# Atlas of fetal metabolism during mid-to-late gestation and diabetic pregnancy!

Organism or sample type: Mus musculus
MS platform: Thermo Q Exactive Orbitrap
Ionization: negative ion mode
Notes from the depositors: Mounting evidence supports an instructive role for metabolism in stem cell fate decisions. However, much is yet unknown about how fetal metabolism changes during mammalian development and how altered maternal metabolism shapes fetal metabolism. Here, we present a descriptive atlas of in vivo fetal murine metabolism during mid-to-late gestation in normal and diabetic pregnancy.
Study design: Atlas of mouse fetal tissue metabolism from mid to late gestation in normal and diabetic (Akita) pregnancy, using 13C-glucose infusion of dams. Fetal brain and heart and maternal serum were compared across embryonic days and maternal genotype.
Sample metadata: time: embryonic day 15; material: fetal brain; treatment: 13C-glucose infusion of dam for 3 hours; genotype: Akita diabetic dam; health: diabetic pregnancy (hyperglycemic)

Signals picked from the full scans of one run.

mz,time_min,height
315.847,11.42,2.9e4
176.941,11.42,2.8e4
312.848,11.42,2.6e4
314.846,11.42,2.1e4
328.057,11.42,1.9e4
158.891,11.42,1.9e4
320.849,11.42,1.6e4
241.869,11.42,1.6e4
208.933,11.42,1.5e4
147.028,11.48,1.7e5
411.088,11.48,2.8e4
582.034,11.54,8.0e4
585.044,11.54,7.5e4
601.007,11.54,5.2e4
584.041,11.54,3.0e4
218.029,11.54,2.9e4
252.923,11.54,2.7e4
289.009,11.54,2.7e4
622.989,11.54,2.3e4
139.005,11.54,2.2e4
404.129,11.54,2.2e4
497.063,11.60,3.5e4
237.006,11.60,2.2e4
187.119,11.60,1.6e4
543.949,11.66,2.0e5
565.929,11.66,2.8e4
196.894,11.66,1.8e4
271.472,11.72,8.2e4
159.112,11.72,7.6e4
279.072,11.72,1.9e4
199.105,11.72,1.8e4
559.927,11.72,1.6e4
116.922,11.77,1.4e4
194.895,11.83,1.7e4
307.994,11.83,1.5e4
224.914,11.89,4.6e4
192.918,11.89,2.4e4
286.012,11.89,2.1e4
194.951,11.89,1.7e4
114.932,11.95,1.2e5
143.914,11.95,7.2e4
99.924,11.95,2.1e4
116.893,11.95,1.7e4
273.890,11.95,1.3e4
192.910,12.01,1.2e5
323.144,12.01,1.0e5
273.882,12.01,7.4e4
206.045,12.01,6.9e4
118.925,12.01,6.7e4
222.914,12.01,5.7e4
180.957,12.01,5.2e4
350.859,12.01,4.8e4
178.902,12.01,3.4e4
290.028,12.01,2.8e4
138.909,12.01,2.1e4
194.914,12.01,1.8e4
268.070,12.01,1.8e4
176.894,12.01,1.7e4
236.920,12.01,1.5e4
368.869,12.01,1.5e4
158.974,12.01,1.5e4
122.966,12.06,1.6e5
196.902,12.06,9.6e4
228.931,12.06,6.1e4
290.893,12.06,5.8e4
254.918,12.06,3.3e4
116.913,12.06,3.2e4
274.879,12.06,2.9e4
196.927,12.06,2.7e4
314.885,12.06,2.7e4
136.948,12.06,2.6e4
312.010,12.06,2.4e4
116.961,12.06,2.2e4
244.905,12.06,2.1e4
316.889,12.06,2.0e4
320.894,12.06,1.8e4
272.018,12.06,1.8e4
116.923,12.06,1.8e4
216.852,12.06,1.7e4
270.887,12.06,1.6e4
240.889,12.06,1.5e4
174.916,12.06,1.5e4
258.891,12.06,1.4e4
188.938,12.12,1.1e5
156.941,12.12,1.0e5
140.964,12.12,8.1e4
206.948,12.12,4.8e4
298.912,12.12,4.0e4
182.930,12.12,3.9e4
246.929,12.12,3.6e4
134.971,12.12,3.0e4
264.907,12.12,1.8e4
294.903,12.12,1.8e4
156.919,12.12,1.7e4
194.977,12.12,1.6e4
162.959,12.12,1.4e4
200.940,12.12,1.4e4
297.152,12.12,1.4e4
184.966,12.18,9.3e4
140.976,12.18,7.3e4
250.035,12.18,6.4e4
250.946,12.18,5.7e4
204.912,12.18,5.2e4
166.956,12.18,5.0e4
276.931,12.18,3.1e4
220.935,12.18,3.0e4
116.941,12.18,2.8e4
116.930,12.18,1.4e4
154.946,12.24,9.2e4
232.923,12.24,7.8e4
173.956,12.24,7.6e4
174.953,12.24,4.7e4
194.934,12.24,2.0e4
343.062,12.24,1.7e4
184.936,12.24,1.6e4
170.995,12.29,1.5e5
313.184,12.29,1.1e5
265.056,12.29,1.1e5
115.919,12.29,7.2e4
229.079,12.29,7.0e4
291.054,12.29,4.4e4
285.037,12.29,3.9e4
287.038,12.29,3.8e4
184.988,12.29,3.4e4
243.080,12.29,3.1e4
336.897,12.29,2.5e4
145.077,12.29,2.1e4
233.102,12.29,1.9e4
170.100,12.29,1.8e4
197.956,12.29,1.5e4
185.089,12.35,1.7e5
203.087,12.35,8.2e4
219.065,12.35,6.6e4
245.022,12.35,6.0e4
406.900,12.35,5.4e4
251.061,12.35,4.8e4
269.072,12.35,3.7e4
331.182,12.35,3.5e4
223.087,12.35,3.4e4
209.008,12.35,2.6e4
212.087,12.35,2.2e4
293.175,12.35,2.1e4
156.065,12.35,2.0e4
188.091,12.35,1.4e4
194.028,12.40,2.7e5
440.019,12.40,1.3e5
358.017,12.40,1.1e5
183.028,12.40,1.0e5
182.955,12.40,7.8e4
462.002,12.40,6.0e4
553.130,12.40,5.7e4
510.130,12.40,4.9e4
504.112,12.40,4.3e4
526.093,12.40,3.4e4
510.115,12.40,3.2e4
184.951,12.40,2.9e4
184.930,12.40,2.8e4
723.042,12.40,2.8e4
575.111,12.40,2.6e4
511.119,12.40,1.9e4
170.081,12.40,1.7e4
441.967,12.40,1.7e4
190.989,12.40,1.6e4
182.988,12.45,1.1e5
195.032,12.45,1.0e5
182.955,12.45,8.9e4
320.007,12.45,8.8e4
302.105,12.45,7.7e4
488.135,12.45,7.4e4
490.123,12.45,6.3e4
761.087,12.45,4.3e4
503.013,12.45,2.8e4
478.003,12.45,1.7e4
73.679,12.45,1.6e4
261.148,12.45,1.5e4
127.013,12.45,1.5e4
131.070,12.45,1.4e4
99.044,12.45,1.4e4
199.096,12.45,1.4e4
137.531,12.50,1.9e5
172.060,12.50,1.9e5
80.015,12.50,1.5e5
984.179,12.50,1.5e5
325.078,12.50,1.4e5
182.936,12.50,1.2e5
679.080,12.50,1.1e5
531.148,12.50,1.1e5
71.238,12.50,1.0e5
182.898,12.50,9.9e4
196.060,12.50,9.9e4
150.520,12.50,9.7e4
173.007,12.50,9.2e4
380.027,12.50,7.8e4
306.063,12.50,6.9e4
326.081,12.50,6.7e4
665.088,12.50,6.4e4
129.027,12.50,5.1e4
161.031,12.50,4.2e4
73.680,12.50,4.1e4
184.933,12.50,3.9e4
